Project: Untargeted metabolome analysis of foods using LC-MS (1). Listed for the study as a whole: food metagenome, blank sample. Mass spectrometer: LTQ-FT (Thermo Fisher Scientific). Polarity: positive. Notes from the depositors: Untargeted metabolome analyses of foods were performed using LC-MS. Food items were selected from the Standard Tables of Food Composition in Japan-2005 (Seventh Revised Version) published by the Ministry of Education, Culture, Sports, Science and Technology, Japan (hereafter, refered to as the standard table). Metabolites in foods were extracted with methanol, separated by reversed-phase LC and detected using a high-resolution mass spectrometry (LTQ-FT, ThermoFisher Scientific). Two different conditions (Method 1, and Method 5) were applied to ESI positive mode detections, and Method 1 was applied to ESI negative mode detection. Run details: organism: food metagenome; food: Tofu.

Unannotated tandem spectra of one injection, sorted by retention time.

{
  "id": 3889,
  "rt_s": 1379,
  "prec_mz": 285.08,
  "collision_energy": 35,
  "ms2": [[153.062, 100]]
}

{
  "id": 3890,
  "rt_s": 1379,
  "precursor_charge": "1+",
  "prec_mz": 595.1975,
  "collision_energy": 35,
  "ms2": [[182.025, 10], [182.859, 4], [295.078, 4], [311.115, 100], [312.200, 63], [328.652, 2], [352.278, 3], [364.293, 7], [437.685, 3], [487.160, 2], [496.971, 2], [541.903, 5], [549.950, 2], [565.545, 28], [586.655, 23], [588.564, 47]]
}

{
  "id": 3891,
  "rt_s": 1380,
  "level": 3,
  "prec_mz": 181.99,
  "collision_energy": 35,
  "ms2": [[135.992, 19], [164.932, 100]]
}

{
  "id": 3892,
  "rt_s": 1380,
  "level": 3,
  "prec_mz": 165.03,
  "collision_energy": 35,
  "ms2": [[119.000, 17], [122.878, 29], [136.993, 2], [147.026, 100]]
}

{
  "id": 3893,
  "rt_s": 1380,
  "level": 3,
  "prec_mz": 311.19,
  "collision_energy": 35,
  "ms2": [[164.980, 25], [182.066, 100], [294.188, 15]]
}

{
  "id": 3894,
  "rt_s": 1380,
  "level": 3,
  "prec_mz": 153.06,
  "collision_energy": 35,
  "ms2": [[136.023, 100]]
}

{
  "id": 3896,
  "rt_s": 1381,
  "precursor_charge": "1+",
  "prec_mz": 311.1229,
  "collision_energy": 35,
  "ms2": [[136.056, 5], [165.018, 20], [181.995, 100], [293.168, 2], [294.119, 8]]
}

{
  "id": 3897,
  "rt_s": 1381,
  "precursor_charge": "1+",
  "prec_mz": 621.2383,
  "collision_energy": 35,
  "ms2": [[202.191, 2], [248.231, 3], [311.106, 100], [491.371, 5], [528.738, 6], [592.158, 9], [594.428, 2], [599.161, 10], [602.279, 7], [603.050, 6], [605.564, 17]]
}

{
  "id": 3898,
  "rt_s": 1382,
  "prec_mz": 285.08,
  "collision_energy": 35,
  "ms2": [[152.946, 100], [267.302, 4]]
}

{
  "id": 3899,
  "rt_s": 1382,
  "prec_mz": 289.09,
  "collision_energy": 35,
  "ms2": [[126.937, 100], [216.208, 2], [227.139, 2], [270.953, 8], [273.197, 5]]
}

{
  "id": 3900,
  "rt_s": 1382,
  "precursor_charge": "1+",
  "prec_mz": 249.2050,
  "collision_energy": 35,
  "ms2": [[100.931, 6], [110.989, 3], [116.864, 9], [159.007, 2], [172.931, 100], [174.969, 3], [192.997, 12], [202.972, 7], [208.923, 7], [220.782, 3], [230.843, 23]]
}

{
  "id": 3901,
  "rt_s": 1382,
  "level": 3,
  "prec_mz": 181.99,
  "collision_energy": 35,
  "ms2": [[135.898, 18], [164.943, 100]]
}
